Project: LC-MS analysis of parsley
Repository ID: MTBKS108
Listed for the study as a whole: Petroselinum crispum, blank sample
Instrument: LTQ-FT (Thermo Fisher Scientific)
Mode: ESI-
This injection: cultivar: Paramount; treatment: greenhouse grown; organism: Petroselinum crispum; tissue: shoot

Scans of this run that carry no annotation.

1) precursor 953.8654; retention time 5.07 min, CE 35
m/e: 520.6931; 564.0156; 591.2100; 699.5076; 700.3189; 729.3790; 789.5068; 864.8454; 869.7304; 907.9050; 909.6812; 930.7417; 935.4084; 937.8946
int: 2; 5; 2; 96; 7; 5; 4; 4; 2; 3; 3; 3; 10; 100

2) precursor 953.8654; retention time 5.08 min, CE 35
m/e: 626.8364; 640.4704; 700.1817; 734.4092; 752.5057; 801.3331; 808.6408; 837.5123; 865.1301; 880.2105; 887.1276; 890.7247; 901.5006; 910.3710; 922.3973; 937.7266
int: 41; 9; 18; 13; 27; 10; 22; 10; 100; 40; 18; 10; 45; 12; 35; 16

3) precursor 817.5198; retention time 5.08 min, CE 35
m/e: 537.5477; 561.5357; 666.3174; 670.3575; 705.1108; 713.0690; 713.9311; 771.0201; 794.0495; 798.7427; 799.4598
int: 67; 49; 29; 34; 25; 21; 75; 81; 83; 100; 29

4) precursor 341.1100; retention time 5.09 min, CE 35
m/e: 113.1275; 142.8512; 149.0263; 160.9877; 178.9155; 195.0487; 250.7992; 267.1055; 269.2785; 294.8189; 296.8276; 297.8211; 305.2650; 312.7570; 322.7723
int: 6; 11; 3; 10; 56; 4; 4; 3; 5; 26; 100; 7; 3; 6; 53

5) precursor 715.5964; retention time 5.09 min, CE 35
m/e: 403.3305; 477.0206; 568.6434; 597.8220; 611.5762; 616.2191; 625.1070; 625.8456; 626.7333; 627.4698; 640.3339; 641.5594; 643.4862; 644.9592; 648.6021; 659.0665; 668.9520; 669.5954; 671.1832; 671.9385; 692.3917; 697.4735
int: 16; 26; 18; 16; 19; 20; 72; 63; 39; 64; 29; 97; 82; 34; 47; 75; 26; 100; 85; 48; 30; 92

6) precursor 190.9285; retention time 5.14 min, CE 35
m/e: 146.8475
int: 100

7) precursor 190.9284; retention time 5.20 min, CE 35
m/e: 85.0718; 86.9673; 92.9813; 111.0229; 127.0680; 146.9177; 171.0071; 173.0318
int: 5; 3; 4; 3; 4; 100; 2; 5

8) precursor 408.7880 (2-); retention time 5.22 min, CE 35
m/e: 126.6607; 141.9973; 187.0043; 262.0189; 268.0146; 269.2564; 318.6581; 319.9207; 320.9660; 334.9610; 340.8543; 349.2049; 352.9073; 361.7383; 362.6491; 364.7364; 365.4812; 379.2410; 380.8664; 385.9446; 390.9304; 391.5768
int: 5; 5; 6; 3; 3; 2; 3; 7; 4; 16; 3; 23; 10; 20; 25; 100; 11; 4; 6; 7; 5; 3

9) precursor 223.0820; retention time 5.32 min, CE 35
m/e: 162.9772; 179.0329; 205.0912
int: 100; 5; 3

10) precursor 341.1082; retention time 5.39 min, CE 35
m/e: 101.0289; 113.1437; 118.8890; 142.9412; 160.9893; 163.9851; 179.0092; 183.1439; 185.1774; 189.0871; 221.2608; 278.1643; 279.2468; 284.0298; 295.0107; 296.8730; 297.7655; 299.0086; 313.0624; 318.0998; 322.8734; 325.9977
int: 9; 3; 3; 4; 22; 11; 100; 3; 5; 8; 5; 7; 17; 5; 37; 55; 20; 21; 2; 5; 48; 6

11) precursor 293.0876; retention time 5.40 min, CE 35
m/e: 98.9627; 113.0452; 131.0294; 143.1759; 161.0594; 163.1449; 172.9573; 174.8515; 195.0908; 203.0208; 219.1341; 233.1304; 236.0417; 236.9911; 246.9890; 248.1967; 249.1562; 250.2569; 266.2556; 275.0605; 275.8865; 278.0402
int: 18; 14; 11; 13; 100; 11; 39; 14; 10; 33; 19; 44; 38; 22; 45; 14; 91; 17; 9; 90; 10; 19

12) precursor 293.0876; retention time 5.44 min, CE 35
m/e: 101.0950; 113.0539; 125.0579; 130.9838; 149.0170; 161.0721; 163.0385; 174.9374; 191.1717; 193.2408; 203.2201; 205.0941; 220.9991; 223.7589; 233.0534; 236.1417; 246.8133; 249.0268; 262.8345; 265.1918; 274.9278; 277.8390
int: 19; 16; 8; 100; 11; 82; 39; 13; 5; 4; 15; 9; 8; 7; 29; 11; 14; 67; 9; 18; 50; 6

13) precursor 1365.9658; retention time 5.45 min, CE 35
m/e: 1105.9474; 1205.4084; 1206.0884
int: 34; 22; 100

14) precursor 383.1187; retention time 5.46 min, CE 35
m/e: 179.1353; 253.2010; 299.1999; 321.7106; 323.1670; 337.0272; 338.0654; 338.9941; 339.8828; 341.1710; 355.8763; 364.2372; 365.0491
int: 8; 3; 3; 2; 52; 7; 2; 7; 6; 100; 3; 5; 4

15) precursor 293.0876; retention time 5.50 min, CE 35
m/e: 87.0709; 94.9549; 98.9459; 100.8857; 113.0385; 119.0664; 131.0561; 160.9217; 172.9719; 175.2249; 203.0967; 221.0231; 221.8082; 232.9655; 234.9789; 236.2207; 246.8869; 248.0009; 249.1469; 249.9257; 264.8814; 274.8666
int: 20; 10; 18; 43; 22; 16; 34; 100; 26; 13; 18; 24; 10; 42; 15; 59; 30; 7; 54; 8; 19; 22

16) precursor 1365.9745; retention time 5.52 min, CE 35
m/e: 1105.5531; 1205.8472; 1277.0713; 1306.1921
int: 22; 100; 18; 18

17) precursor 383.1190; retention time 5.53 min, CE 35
m/e: 113.1374; 143.0289; 159.0809; 179.0692; 305.2513; 309.2603; 321.0848; 323.1147; 337.0776; 341.2380; 351.3824; 364.9891
int: 2; 3; 4; 13; 5; 3; 3; 39; 24; 100; 2; 7

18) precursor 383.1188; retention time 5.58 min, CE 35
m/e: 137.1754; 159.0788; 179.1573; 191.1916; 220.9964; 239.1071; 270.1585; 323.1260; 337.0380; 341.1479; 364.9476
int: 2; 3; 3; 3; 4; 2; 3; 48; 19; 100; 9

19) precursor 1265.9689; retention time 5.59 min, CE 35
m/e: 1105.8853; 1246.7695; 1252.5504
int: 100; 2; 10

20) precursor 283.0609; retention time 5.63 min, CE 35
m/e: 223.2815; 236.9784; 239.1776; 256.1304; 264.9639; 268.0845; 269.0667
int: 3; 2; 2; 3; 6; 100; 6

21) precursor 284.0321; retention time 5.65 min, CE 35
m/e: 177.0802; 197.2089; 213.1294; 213.9614; 228.0421; 239.1439; 240.1780; 240.8669; 256.1187; 257.3134; 265.2282; 266.2123; 267.9940; 269.1667
int: 6; 3; 4; 3; 3; 7; 3; 3; 43; 12; 3; 25; 53; 100

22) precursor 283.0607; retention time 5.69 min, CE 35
m/e: 236.8643; 239.0652; 265.1264; 268.1036
int: 4; 9; 3; 100

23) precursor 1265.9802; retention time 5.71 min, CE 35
m/e: 1005.9132; 1105.9722
int: 19; 100

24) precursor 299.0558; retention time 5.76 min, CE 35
m/e: 255.0726; 284.0807
int: 4; 100

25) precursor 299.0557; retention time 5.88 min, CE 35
m/e: 284.1111
int: 100

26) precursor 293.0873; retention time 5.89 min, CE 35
m/e: 86.9129; 113.0415; 131.0458; 137.0075; 148.9469; 161.0628; 173.0986; 202.9706; 205.0939; 222.9215; 225.1362; 228.8942; 230.7913; 232.8325; 235.9226; 248.9864; 250.1278; 261.0811; 263.1046; 274.9645; 276.2585; 278.0236
int: 4; 6; 15; 7; 9; 100; 16; 19; 6; 5; 8; 8; 15; 7; 11; 74; 15; 10; 16; 76; 15; 8

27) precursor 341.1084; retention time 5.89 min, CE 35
m/e: 101.0278; 112.8686; 142.9413; 163.9622; 179.1034; 220.0405; 260.8651; 279.3152; 281.3279; 283.1322; 293.2889; 294.9005; 296.8498; 311.2757; 323.3357; 325.8582; 329.0403
int: 5; 6; 3; 5; 100; 3; 4; 3; 5; 4; 4; 44; 31; 2; 8; 4; 2

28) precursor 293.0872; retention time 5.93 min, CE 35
m/e: 86.9447; 98.8689; 101.0335; 119.0985; 125.0917; 130.9640; 161.0553; 202.9863; 209.0092; 219.2160; 221.2109; 224.9470; 231.8822; 233.0722; 237.0477; 246.9896; 248.1945; 249.0874; 249.9504; 263.0166; 265.0970; 274.8967
int: 9; 21; 6; 12; 9; 38; 100; 22; 5; 13; 8; 19; 5; 19; 8; 27; 5; 25; 9; 22; 7; 69

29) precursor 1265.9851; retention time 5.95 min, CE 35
m/e: 905.7665; 1006.1932; 1105.8938
int: 14; 12; 100

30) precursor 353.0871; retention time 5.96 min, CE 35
m/e: 139.0421; 174.9433; 190.9223; 262.9129; 264.9631; 307.1092; 309.0485; 318.1091; 335.4149; 339.2078; 340.7532
int: 2; 3; 9; 59; 16; 100; 39; 6; 6; 5; 2

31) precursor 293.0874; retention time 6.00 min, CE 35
m/e: 99.0530; 100.9527; 112.9845; 130.9771; 148.8803; 161.0887; 163.8674; 175.0689; 203.0916; 205.9409; 218.9295; 220.9936; 225.0349; 233.1874; 236.2810; 246.9128; 249.0085; 251.0966; 263.2108; 265.2188; 274.9239; 275.9576
int: 5; 21; 15; 29; 5; 100; 5; 13; 14; 5; 21; 7; 16; 14; 6; 40; 49; 7; 6; 20; 59; 10

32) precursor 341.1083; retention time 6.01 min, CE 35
m/e: 101.1339; 113.0150; 119.0780; 130.9532; 142.9793; 160.9045; 179.0620; 222.0421; 241.9172; 243.1910; 267.1420; 279.2656; 281.0142; 283.3538; 293.0084; 294.9643; 296.3697; 297.0092; 297.8025; 313.0521; 322.9546; 326.1484
int: 5; 15; 5; 18; 12; 6; 100; 6; 3; 11; 6; 10; 7; 6; 3; 90; 6; 44; 6; 15; 49; 8

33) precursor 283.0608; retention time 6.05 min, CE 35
m/e: 215.0256; 236.9446; 239.1451; 256.0272; 265.2200; 268.0179
int: 2; 4; 8; 3; 4; 100

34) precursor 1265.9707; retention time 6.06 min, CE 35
m/e: 1006.1128; 1105.8445; 1215.8793
int: 26; 100; 17

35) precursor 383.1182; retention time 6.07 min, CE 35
m/e: 161.0907; 179.0914; 245.2613; 281.8751; 323.1718; 337.1480; 338.0251; 338.6788; 339.6830; 341.2131; 364.7428
int: 3; 8; 3; 3; 8; 14; 6; 3; 15; 100; 9

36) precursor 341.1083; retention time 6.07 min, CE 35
m/e: 112.9622; 118.9870; 143.0583; 161.0099; 163.9727; 179.0500; 204.8519; 242.2734; 244.9596; 252.8217; 293.0704; 294.9442; 296.9689; 313.1302; 323.0952; 326.3202
int: 7; 14; 3; 7; 4; 100; 3; 3; 4; 5; 3; 65; 52; 2; 12; 2

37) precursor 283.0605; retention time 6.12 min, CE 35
m/e: 237.0633; 239.1080; 241.2508; 256.2689; 265.0472; 268.0516
int: 3; 9; 3; 4; 3; 100

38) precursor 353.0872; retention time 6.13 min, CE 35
m/e: 190.9140; 218.9539; 221.0981; 262.8650; 265.0248; 307.0243; 308.9415; 311.9500; 334.9644
int: 7; 18; 5; 43; 11; 100; 10; 2; 17

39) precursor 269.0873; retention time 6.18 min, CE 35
m/e: 107.0440; 148.9292; 150.8784; 158.9236; 179.1570; 180.9000; 182.9817; 184.0558; 184.9879; 197.1113; 201.1349; 201.9957; 223.0034; 225.0396; 225.9829; 227.1672; 241.0730; 250.9380
int: 4; 27; 10; 3; 2; 7; 12; 2; 2; 5; 18; 2; 42; 100; 13; 9; 12; 9

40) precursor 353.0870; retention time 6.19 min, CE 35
m/e: 146.9431; 190.9468; 218.8253; 238.1462; 262.9135; 264.9100; 281.0598; 307.0993; 308.9451; 335.0789; 336.2772
int: 3; 2; 3; 4; 41; 17; 3; 100; 12; 4; 3

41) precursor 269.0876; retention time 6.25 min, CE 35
m/e: 117.0117; 149.0037; 150.9545; 158.9928; 169.1809; 179.9744; 181.1378; 182.9881; 196.0234; 197.0398; 201.0685; 209.0170; 210.0346; 223.0891; 225.0545; 226.1537; 227.0232; 228.0516; 240.9026; 251.0297
int: 3; 28; 23; 2; 4; 3; 16; 26; 3; 5; 24; 5; 3; 47; 100; 14; 15; 5; 3; 18

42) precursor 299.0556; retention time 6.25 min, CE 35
m/e: 253.0206; 255.0483; 281.2210; 284.0800
int: 3; 2; 4; 100

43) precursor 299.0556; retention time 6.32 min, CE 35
m/e: 252.9731; 280.9994; 284.0580
int: 3; 2; 100

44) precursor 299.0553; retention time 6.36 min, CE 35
m/e: 253.0760; 254.9743; 280.9799; 284.1382
int: 3; 3; 3; 100

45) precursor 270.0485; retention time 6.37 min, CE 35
m/e: 86.9257; 117.9571; 149.1828; 150.0329; 150.8452; 158.8559; 160.9193; 183.1467; 184.0958; 186.1322; 197.2060; 198.2524; 202.1324; 209.2214; 209.9302; 222.9504; 223.9025; 225.2073; 226.0509; 226.9435; 239.7686; 252.0894
int: 4; 8; 15; 8; 30; 8; 4; 6; 9; 3; 6; 4; 13; 3; 3; 8; 48; 100; 90; 18; 3; 26

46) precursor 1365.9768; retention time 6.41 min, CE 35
m/e: 1106.1349; 1186.4236; 1205.8124; 1206.4272
int: 12; 11; 100; 2

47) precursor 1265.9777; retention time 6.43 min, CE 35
m/e: 470.2848; 905.8873; 1006.0145; 1105.9117; 1179.0160; 1249.9641
int: 7; 3; 26; 100; 7; 9

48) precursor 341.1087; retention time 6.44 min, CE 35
m/e: 100.9642; 112.9251; 119.1136; 142.9478; 164.1539; 178.9521; 250.8413; 269.0732; 282.8012; 295.0623; 296.3004; 296.9276; 297.7155; 311.8008; 323.0628
int: 7; 9; 14; 41; 13; 100; 15; 10; 8; 60; 27; 42; 10; 4; 89

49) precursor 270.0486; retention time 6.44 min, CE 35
m/e: 82.9380; 148.8933; 151.0692; 152.1170; 163.8732; 183.0975; 184.0774; 185.0189; 196.1407; 197.9452; 200.9525; 202.0261; 208.8946; 210.1959; 223.9074; 225.1570; 226.0986; 227.1030; 228.1360; 241.8381; 251.1238; 251.8468
int: 11; 12; 16; 18; 10; 9; 8; 5; 5; 15; 23; 17; 12; 11; 64; 66; 100; 17; 37; 25; 11; 5

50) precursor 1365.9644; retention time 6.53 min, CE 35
m/e: 1106.1750; 1205.7938; 1297.5544; 1319.0609
int: 16; 100; 16; 16

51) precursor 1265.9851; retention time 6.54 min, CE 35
m/e: 1006.0350; 1105.9585; 1221.7334
int: 11; 100; 3

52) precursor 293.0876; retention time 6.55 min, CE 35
m/e: 88.8875; 98.9567; 100.9963; 130.9839; 143.1701; 148.9609; 161.0648; 172.9741; 175.0956; 203.0893; 205.1305; 221.2048; 224.9021; 233.2548; 236.0943; 236.9406; 246.8832; 248.9309; 250.0715; 263.0259; 274.9128; 275.9541
int: 5; 4; 11; 12; 4; 7; 100; 4; 14; 12; 4; 5; 5; 12; 27; 3; 31; 52; 20; 7; 18; 4

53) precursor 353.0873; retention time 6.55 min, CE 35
m/e: 162.9912; 190.9382; 218.8455; 221.1574; 262.8450; 264.9283; 290.9399; 307.0751; 308.9635; 310.1784; 325.2838; 329.2308
int: 4; 3; 6; 4; 63; 10; 2; 100; 21; 9; 6; 6

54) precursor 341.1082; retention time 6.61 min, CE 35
m/e: 112.9902; 125.0778; 143.0330; 160.9732; 164.0868; 178.9391; 254.0883; 261.0862; 281.0359; 294.9109; 295.8149; 296.8317; 298.0098; 312.9346; 322.8763; 326.0544
int: 16; 3; 11; 4; 5; 100; 12; 2; 12; 59; 11; 73; 11; 11; 25; 5

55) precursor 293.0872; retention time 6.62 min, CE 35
m/e: 85.0802; 131.0603; 143.0753; 161.0971; 162.8896; 173.1547; 174.9565; 203.0221; 205.0898; 209.1472; 214.9535; 219.1338; 219.8492; 232.9653; 235.8061; 237.1109; 246.9462; 248.7324; 250.9201; 258.0497; 275.2356; 277.0843
int: 5; 34; 14; 100; 7; 2; 13; 13; 13; 9; 8; 7; 6; 23; 10; 17; 21; 42; 6; 3; 31; 3

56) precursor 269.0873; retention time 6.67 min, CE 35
m/e: 93.1035; 148.9766; 151.0147; 152.0787; 159.0682; 163.0449; 169.0758; 179.8921; 181.0602; 182.9648; 185.1186; 197.2267; 201.0580; 202.2278; 209.2559; 223.0287; 225.1542; 226.0194; 227.0151; 228.1630; 240.9771; 250.8898
int: 2; 32; 11; 5; 5; 2; 2; 3; 13; 16; 4; 5; 27; 4; 2; 100; 86; 16; 23; 3; 7; 16

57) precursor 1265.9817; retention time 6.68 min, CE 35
m/e: 413.2076; 723.9113; 1105.9885; 1246.0319; 1247.6682
int: 2; 4; 100; 4; 15

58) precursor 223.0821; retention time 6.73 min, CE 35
m/e: 163.0223; 205.0983
int: 100; 2

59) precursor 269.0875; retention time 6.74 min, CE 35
m/e: 116.9769; 149.0549; 150.9515; 159.1430; 180.1466; 181.1532; 183.1065; 183.9930; 184.9828; 201.0979; 202.1582; 223.0440; 224.1228; 225.0597; 226.0151; 227.0427; 241.0328; 251.0148
int: 3; 31; 14; 5; 2; 12; 20; 4; 3; 33; 4; 73; 16; 100; 9; 14; 4; 24

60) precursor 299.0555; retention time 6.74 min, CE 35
m/e: 252.9307; 254.9045; 284.0838
int: 4; 3; 100

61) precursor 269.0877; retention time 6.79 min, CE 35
m/e: 116.9242; 121.9282; 149.0239; 150.8980; 159.0319; 169.0979; 181.0511; 183.0195; 197.0994; 201.0203; 223.0136; 224.0567; 225.0780; 226.1330; 227.1360; 251.0278; 269.0844
int: 4; 2; 20; 10; 10; 3; 8; 18; 11; 24; 90; 6; 100; 21; 16; 11; 63

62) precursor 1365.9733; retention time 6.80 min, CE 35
m/e: 1205.5131; 1206.1255; 1217.8613
int: 100; 78; 35

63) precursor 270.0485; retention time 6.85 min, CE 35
m/e: 116.9996; 123.9682; 141.1718; 143.0418; 148.9464; 151.0680; 159.0183; 181.1673; 183.2352; 184.2261; 197.9529; 210.1478; 224.0362; 225.1507; 225.9874; 227.1545; 228.0769; 241.0162; 242.0719; 243.1276; 251.7631; 253.1318
int: 8; 11; 12; 4; 59; 20; 9; 17; 8; 7; 9; 5; 84; 100; 73; 47; 10; 4; 13; 7; 19; 3
